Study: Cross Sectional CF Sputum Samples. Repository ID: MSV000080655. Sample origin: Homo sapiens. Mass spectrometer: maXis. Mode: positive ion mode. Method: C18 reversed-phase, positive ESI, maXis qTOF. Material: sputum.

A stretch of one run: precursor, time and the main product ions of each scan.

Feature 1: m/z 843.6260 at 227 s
193.2451: 22%; 237.1223: 17%; 272.0628: 26%; 276.1803: 18%; 345.2043: 17%; 354.1556: 19%; 372.2293: 21%; 429.2296: 22%;
674.2984: 18%; 818.3629: 25%; 832.6420: 19%; 833.8413: 19%; 839.8681: 21%; 843.6260: 100%

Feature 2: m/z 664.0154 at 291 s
104.0548: 22%; 120.0799: 26%; 136.0776: 25%; 156.0771: 33%; 172.1136: 23%; 203.1006: 18%; 217.1373: 100%; 218.1408: 19%;
243.1322: 29%; 245.1318: 22%; 319.1379: 39%; 442.2612: 21%; 533.2371: 19%; 646.3235: 20%

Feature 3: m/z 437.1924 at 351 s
141.1090: 7%; 148.0379: 6%; 162.0495: 8%; 259.0920: 6%; 291.2840: 6%; 294.0694: 6%; 296.9947: 4%; 298.2840: 15%;
303.1198: 10%; 305.1246: 5%; 337.0950: 6%; 373.9761: 9%; 375.2266: 6%; 437.1894: 100%

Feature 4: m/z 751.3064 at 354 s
85.0501: 15%; 86.0946: 14%; 129.1062: 15%; 175.1233: 15%; 200.1734: 15%; 215.0455: 17%; 273.1460: 16%; 343.2311: 15%;
425.0162: 15%; 437.1933: 100%; 438.1907: 26%; 439.1968: 16%; 462.7826: 14%; 605.9158: 14%

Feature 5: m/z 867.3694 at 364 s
203.1006: 2%; 294.7176: 2%; 343.2015: 2%; 423.0716: 2%; 437.1941: 5%; 453.1671: 100%; 454.1678: 30%; 455.1676: 11%;
456.0714: 2%; 528.0198: 2%

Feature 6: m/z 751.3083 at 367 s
232.9257: 8%; 243.1322: 14%; 314.0509: 9%; 322.3433: 9%; 337.1034: 22%; 339.1039: 8%; 339.1429: 8%; 339.3690: 35%;
437.1920: 100%; 437.2961: 8%; 438.1956: 30%; 459.2484: 8%; 594.6696: 8%; 611.8365: 9%

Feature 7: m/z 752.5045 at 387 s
185.0785: 8%; 263.7331: 8%; 287.0988: 7%; 321.2642: 9%; 337.1023: 33%; 338.1062: 8%; 338.3033: 32%; 339.3058: 12%;
393.2241: 7%; 402.2155: 8%; 437.1923: 100%; 438.1918: 56%; 507.2498: 10%; 507.3141: 7%

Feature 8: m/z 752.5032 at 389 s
120.0769: 17%; 136.0753: 17%; 186.0833: 16%; 241.1801: 14%; 335.2345: 16%; 337.1012: 36%; 338.3008: 63%; 381.1765: 13%;
382.8706: 15%; 437.1924: 100%; 438.1960: 36%; 439.1974: 14%; 569.2159: 14%; 584.5904: 13%

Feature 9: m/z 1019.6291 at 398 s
184.0728: 47%; 185.0728: 8%; 339.2853: 3%; 478.3312: 4%; 495.3459: 3%; 496.3395: 100%; 497.3434: 29%; 498.2581: 3%;
498.3437: 9%; 499.3717: 3%; 518.3196: 16%; 519.3202: 7%; 568.2627: 7%; 1015.6648: 4%

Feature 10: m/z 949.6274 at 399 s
104.1065: 9%; 106.0576: 9%; 184.0735: 100%; 357.1435: 9%; 412.2811: 9%; 432.3714: 8%; 466.3860: 9%; 496.3398: 100%;
496.4144: 8%; 497.3446: 28%; 498.2586: 18%; 498.3505: 12%; 518.3173: 19%; 590.1310: 9%

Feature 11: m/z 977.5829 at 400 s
124.0157: 4%; 313.2736: 22%; 314.2726: 8%; 339.2895: 18%; 340.2863: 4%; 393.2386: 6%; 436.2807: 12%; 454.2909: 100%;
455.2938: 28%; 456.2973: 6%; 496.3349: 7%; 518.3120: 4%; 519.3223: 7%; 520.3431: 5%

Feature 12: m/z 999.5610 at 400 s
184.0712: 19%; 339.2849: 47%; 367.1534: 12%; 433.2242: 12%; 460.2511: 13%; 476.2708: 100%; 477.2711: 21%; 496.3343: 27%;
518.3165: 22%; 519.3353: 20%; 546.2756: 49%; 547.2856: 32%; 569.3435: 17%; 996.2853: 13%

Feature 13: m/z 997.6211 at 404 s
104.1061: 26%; 184.0730: 15%; 339.2915: 15%; 459.2436: 18%; 496.3362: 46%; 497.3403: 33%; 497.3897: 8%; 504.3489: 7%;
518.3196: 100%; 519.3217: 25%; 520.3245: 9%; 522.3493: 17%; 544.3366: 9%; 546.2770: 7%

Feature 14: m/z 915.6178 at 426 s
105.1117: 16%; 327.2888: 19%; 452.3114: 51%; 453.3134: 32%; 454.3871: 15%; 463.8346: 17%; 464.3116: 100%; 465.3131: 30%;
471.2735: 26%; 486.2816: 16%; 530.3524: 27%; 558.3402: 15%; 617.1677: 17%; 705.2828: 17%

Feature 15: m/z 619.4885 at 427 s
98.9854: 10%; 100.1180: 10%; 185.0703: 11%; 198.9851: 9%; 265.0093: 8%; 285.1618: 10%; 285.2793: 9%; 321.2369: 100%;
322.2440: 29%; 323.2389: 15%; 341.2990: 24%; 342.3056: 10%; 477.9794: 9%; 509.2901: 8%

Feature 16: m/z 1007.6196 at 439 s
106.0515: 8%; 155.0142: 7%; 184.0737: 16%; 341.2982: 26%; 464.3167: 15%; 478.3454: 7%; 482.3224: 100%; 483.3259: 20%;
504.3052: 34%; 524.3715: 33%; 525.3745: 11%; 526.2874: 90%; 527.2984: 27%; 527.3655: 10%

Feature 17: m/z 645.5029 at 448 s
227.1699: 2%; 299.1950: 3%; 309.1207: 2%; 323.2590: 3%; 324.2538: 3%; 343.2254: 4%; 344.1709: 3%; 345.2357: 100%;
346.2382: 27%; 346.2718: 11%; 347.2403: 4%; 347.2751: 6%; 348.2644: 4%; 348.3881: 2%

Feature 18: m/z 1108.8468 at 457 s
104.1034: 6%; 212.1055: 7%; 505.2506: 7%; 510.2947: 49%; 510.3918: 7%; 511.3082: 12%; 532.3683: 8%; 533.3708: 8%;
603.2742: 6%; 626.8613: 6%; 807.5673: 6%; 808.5839: 100%; 809.5850: 49%; 810.5840: 22%

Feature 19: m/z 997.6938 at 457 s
104.1066: 11%; 473.3024: 10%; 508.3737: 28%; 509.3764: 14%; 510.3889: 79%; 511.3941: 13%; 530.3576: 21%; 531.3556: 13%;
532.3723: 100%; 533.3772: 30%; 534.3716: 9%; 536.3064: 17%; 697.5195: 9%; 700.4890: 12%

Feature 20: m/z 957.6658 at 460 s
338.3342: 21%; 386.1727: 17%; 420.9810: 16%; 466.3286: 54%; 467.3310: 41%; 488.3145: 30%; 489.3259: 26%; 492.3424: 100%;
493.3492: 62%; 530.3588: 21%; 532.3697: 44%; 533.3696: 19%; 654.3268: 16%; 704.2866: 19%

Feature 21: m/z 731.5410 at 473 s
49.0745: 3%; 184.0738: 17%; 185.0750: 7%; 218.0352: 2%; 241.8166: 3%; 301.2928: 3%; 339.2858: 3%; 343.2220: 4%;
376.3225: 3%; 377.2654: 100%; 378.2672: 39%; 379.2665: 5%; 401.2613: 4%; 401.9130: 3%

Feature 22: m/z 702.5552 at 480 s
86.1000: 7%; 184.0727: 100%; 320.1393: 6%; 339.2868: 18%; 340.2920: 6%; 347.2002: 25%; 348.2852: 71%; 348.3469: 8%;
349.2903: 21%; 350.2888: 8%; 377.2651: 51%; 378.2753: 10%; 401.2715: 7%; 525.3331: 7%

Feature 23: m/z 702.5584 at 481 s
111.1179: 6%; 146.9814: 6%; 183.9309: 5%; 184.0718: 100%; 185.0741: 13%; 186.0766: 6%; 283.2583: 5%; 327.0624: 5%;
339.2931: 5%; 347.1953: 7%; 348.2871: 50%; 349.2909: 14%; 377.2655: 15%; 378.2654: 6%

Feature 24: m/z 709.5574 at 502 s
184.0684: 8%; 184.1009: 3%; 295.7867: 3%; 351.3216: 4%; 353.2643: 100%; 354.2679: 15%; 355.2723: 6%; 378.2988: 6%;
379.2802: 88%; 379.4469: 3%; 380.2873: 17%; 381.2854: 4%; 529.4675: 7%; 652.4687: 5%

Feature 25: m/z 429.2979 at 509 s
98.9796: 8%; 120.0826: 9%; 121.0999: 11%; 165.1389: 7%; 181.1700: 8%; 185.0435: 9%; 198.1814: 9%; 250.1126: 11%;
254.0136: 7%; 283.1281: 9%; 301.1721: 7%; 305.0241: 7%; 427.3000: 7%; 429.2971: 100%

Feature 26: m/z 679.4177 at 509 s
148.0912: 7%; 184.0712: 28%; 269.1463: 5%; 321.2371: 13%; 325.2114: 62%; 326.2181: 9%; 327.2211: 5%; 337.1059: 11%;
337.1702: 6%; 350.2144: 5%; 379.2768: 10%; 401.2278: 5%; 565.3242: 7%; 679.4180: 100%

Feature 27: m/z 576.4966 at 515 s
86.1224: 9%; 132.0407: 7%; 145.1068: 7%; 146.1022: 8%; 189.0813: 7%; 219.1734: 46%; 220.1731: 22%; 259.1629: 10%;
263.0820: 8%; 298.3090: 100%; 299.3126: 32%; 316.3190: 10%; 324.3651: 7%; 576.4977: 86%

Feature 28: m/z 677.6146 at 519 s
83.9974: 3%; 125.0011: 3%; 126.8726: 3%; 184.0729: 26%; 184.1066: 3%; 235.0028: 3%; 246.9632: 3%; 250.3141: 3%;
256.0424: 3%; 304.1396: 4%; 350.3011: 100%; 351.3067: 13%; 418.9808: 4%; 589.3593: 4%

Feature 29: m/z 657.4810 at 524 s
120.1089: 7%; 124.0869: 11%; 135.0085: 9%; 138.0607: 8%; 184.0731: 13%; 214.0063: 10%; 268.1198: 8%; 339.2816: 18%;
351.2255: 100%; 351.3383: 8%; 352.2321: 29%; 353.2282: 10%; 581.2439: 8%; 582.2337: 9%

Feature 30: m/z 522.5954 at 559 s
169.0296: 12%; 184.0744: 11%; 226.1767: 11%; 268.3024: 12%; 309.2856: 12%; 319.2197: 14%; 321.0657: 10%; 350.3796: 30%;
351.3789: 17%; 368.3934: 11%; 416.2351: 13%; 489.5679: 13%; 520.5774: 11%; 522.5970: 100%

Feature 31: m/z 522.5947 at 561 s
104.1056: 9%; 162.0423: 9%; 184.0760: 10%; 186.1027: 9%; 191.0300: 9%; 239.1351: 8%; 269.1300: 9%; 283.1721: 8%;
337.0963: 8%; 348.3570: 8%; 350.3784: 21%; 381.0377: 9%; 477.2076: 12%; 522.6003: 100%

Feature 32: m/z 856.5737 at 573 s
146.9812: 12%; 158.0310: 10%; 184.0734: 100%; 184.1019: 12%; 667.4814: 14%; 671.4938: 15%; 672.5069: 19%; 676.5400: 14%;
711.4214: 10%; 726.5735: 17%; 853.6861: 11%; 854.5762: 15%; 854.6870: 12%; 856.5756: 58%

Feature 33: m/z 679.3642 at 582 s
215.1419: 18%; 271.2044: 22%; 279.1130: 33%; 335.1761: 31%; 453.1250: 21%; 509.1846: 77%; 509.2438: 18%; 510.1895: 28%;
565.2431: 47%; 566.2551: 15%; 621.3091: 41%; 622.3162: 29%; 623.3037: 15%; 643.2885: 100%

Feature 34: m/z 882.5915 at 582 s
155.0911: 13%; 184.0724: 42%; 186.1190: 12%; 189.0322: 10%; 243.1667: 14%; 258.1719: 10%; 261.1221: 10%; 262.0900: 9%;
283.9990: 10%; 289.9834: 10%; 510.1987: 10%; 625.5143: 12%; 724.2369: 12%; 882.5902: 100%

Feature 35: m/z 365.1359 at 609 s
124.0958: 100%; 131.8946: 77%; 176.0666: 79%; 184.8870: 91%; 198.8623: 80%; 208.1120: 79%; 223.0780: 82%; 226.0750: 96%;
231.1063: 82%; 232.0562: 96%; 250.1476: 95%; 277.1926: 73%; 334.2931: 89%; 363.2599: 89%

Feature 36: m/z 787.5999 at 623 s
124.9993: 5%; 146.9850: 5%; 179.0491: 5%; 183.2040: 5%; 184.0730: 100%; 185.0727: 15%; 256.1537: 6%; 271.1227: 5%;
272.0958: 5%; 365.1565: 5%; 543.4959: 5%; 666.4793: 5%; 725.5552: 6%; 787.6049: 11%

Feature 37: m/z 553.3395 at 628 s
95.0871: 11%; 147.0146: 10%; 205.9841: 11%; 295.2819: 11%; 365.1801: 13%; 381.2942: 10%; 385.1588: 13%; 441.2134: 17%;
442.2161: 13%; 493.5425: 10%; 497.2778: 100%; 498.2801: 36%; 550.6253: 21%; 551.6328: 16%

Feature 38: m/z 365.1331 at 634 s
132.9854: 95%; 133.0771: 100%; 193.9861: 84%; 196.0654: 83%; 223.1218: 97%; 241.1397: 84%; 255.0979: 83%; 255.1296: 100%;
269.1225: 73%; 292.1598: 78%; 319.2539: 78%; 338.3460: 72%; 346.1610: 94%; 363.2549: 77%

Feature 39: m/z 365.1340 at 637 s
158.9592: 60%; 162.0468: 55%; 195.9653: 78%; 237.9982: 58%; 254.0924: 67%; 277.0031: 100%; 282.3090: 80%; 306.1947: 87%;
308.1389: 77%; 336.2796: 57%; 338.0097: 73%; 347.1826: 42%; 363.1710: 70%

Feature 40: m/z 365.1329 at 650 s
129.8703: 67%; 140.9037: 58%; 147.1178: 70%; 161.1272: 95%; 163.0050: 83%; 168.0459: 70%; 177.1124: 61%; 184.1651: 97%;
186.1268: 59%; 226.1283: 67%; 240.1470: 100%; 262.1088: 67%; 291.1587: 74%; 363.1570: 79%

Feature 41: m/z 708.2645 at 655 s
184.0734: 28%; 278.1885: 16%; 317.0351: 9%; 333.0657: 8%; 433.1116: 17%; 651.2038: 26%; 667.2382: 100%; 668.2378: 39%;
669.2352: 79%; 670.2402: 23%; 671.2256: 9%; 685.2447: 24%; 688.2590: 9%; 708.2545: 12%

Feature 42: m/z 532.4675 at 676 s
149.0483: 23%; 156.9531: 23%; 162.9981: 26%; 176.0663: 22%; 190.0198: 21%; 230.9850: 24%; 234.0800: 22%; 277.0398: 25%;
284.2943: 43%; 299.0576: 30%; 306.2369: 25%; 334.1617: 22%; 463.3300: 22%; 532.4664: 100%

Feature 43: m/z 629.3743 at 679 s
61.9459: 15%; 131.9973: 15%; 140.9086: 15%; 177.1126: 21%; 192.9193: 13%; 226.9574: 13%; 233.1080: 13%; 254.8256: 14%;
283.3492: 12%; 308.9497: 13%; 313.1675: 13%; 316.8440: 14%; 558.4801: 33%; 629.3729: 100%

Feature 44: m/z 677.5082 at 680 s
99.1202: 13%; 135.1171: 14%; 138.0513: 14%; 173.0147: 14%; 180.1388: 12%; 206.8965: 12%; 288.2390: 12%; 358.3057: 12%;
391.0243: 13%; 435.2807: 24%; 552.3492: 22%; 558.5015: 19%; 590.4614: 12%; 677.5062: 100%

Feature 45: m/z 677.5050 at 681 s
80.9572: 16%; 98.0266: 15%; 160.0326: 14%; 167.0397: 15%; 176.0635: 19%; 270.9717: 16%; 536.1497: 14%; 551.3234: 19%;
559.4919: 15%; 572.4659: 24%; 590.4755: 18%; 591.4718: 18%; 675.4881: 18%; 677.5040: 100%

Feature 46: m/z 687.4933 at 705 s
119.0869: 12%; 121.1108: 8%; 129.0560: 8%; 155.1774: 9%; 159.1147: 15%; 201.1588: 9%; 327.2133: 9%; 328.2248: 9%;
331.2607: 10%; 362.2784: 9%; 383.2551: 11%; 629.2422: 8%; 684.5323: 9%; 687.4916: 100%

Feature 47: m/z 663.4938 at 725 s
96.0857: 16%; 127.1143: 13%; 135.0406: 12%; 242.2834: 12%; 263.2309: 14%; 328.2283: 17%; 337.2676: 13%; 339.2768: 17%;
359.2550: 13%; 384.2719: 13%; 524.9041: 12%; 660.5174: 29%; 661.5314: 26%; 663.4930: 100%

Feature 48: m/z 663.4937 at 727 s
95.0849: 7%; 109.1050: 9%; 151.1134: 7%; 153.0550: 9%; 158.1033: 9%; 158.9568: 7%; 189.0454: 8%; 229.0523: 7%;
266.2639: 8%; 324.2501: 8%; 337.2704: 15%; 338.2782: 7%; 661.5314: 10%; 663.4957: 100%

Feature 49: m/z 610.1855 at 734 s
149.0439: 57%; 167.0559: 41%; 239.0959: 53%; 240.0964: 33%; 282.3114: 26%; 285.0070: 30%; 299.0612: 63%; 301.0577: 34%;
310.3120: 25%; 355.0681: 100%; 356.0714: 79%; 357.0686: 31%; 418.9921: 84%; 419.9923: 26%

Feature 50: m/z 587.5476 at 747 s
107.9680: 9%; 140.9745: 8%; 162.0495: 9%; 162.9986: 18%; 167.0372: 10%; 172.0979: 8%; 196.1325: 9%; 233.0197: 10%;
291.0128: 9%; 295.9851: 9%; 450.2470: 8%; 459.3590: 8%; 460.3224: 10%; 587.5481: 100%

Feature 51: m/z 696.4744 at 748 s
87.0438: 10%; 134.0171: 9%; 135.0042: 10%; 199.0562: 12%; 226.9491: 10%; 236.1415: 11%; 242.0463: 10%; 305.2613: 10%;
331.9427: 9%; 560.5018: 100%; 561.5037: 30%; 562.4946: 15%; 563.4984: 9%; 572.9617: 9%

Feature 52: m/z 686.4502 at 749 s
89.0583: 11%; 133.0858: 12%; 150.0991: 11%; 178.1092: 11%; 220.9520: 11%; 255.2231: 17%; 396.2870: 11%; 413.1146: 11%;
560.4987: 100%; 560.5842: 12%; 561.5081: 53%; 616.5684: 13%; 651.4234: 11%; 686.4580: 19%

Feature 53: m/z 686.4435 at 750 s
80.9503: 9%; 232.0534: 11%; 271.9258: 8%; 279.2022: 11%; 347.2730: 9%; 388.3448: 9%; 420.8840: 9%; 421.2634: 8%;
422.9706: 10%; 560.4990: 100%; 561.4999: 34%; 562.5065: 13%; 684.5912: 13%; 686.4418: 31%

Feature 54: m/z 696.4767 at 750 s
133.0869: 9%; 216.9188: 14%; 226.9429: 8%; 240.1385: 7%; 245.0959: 7%; 328.7844: 11%; 371.2108: 9%; 374.2466: 7%;
447.3439: 8%; 453.9525: 8%; 512.2218: 9%; 560.5026: 100%; 561.5035: 45%; 562.5058: 17%
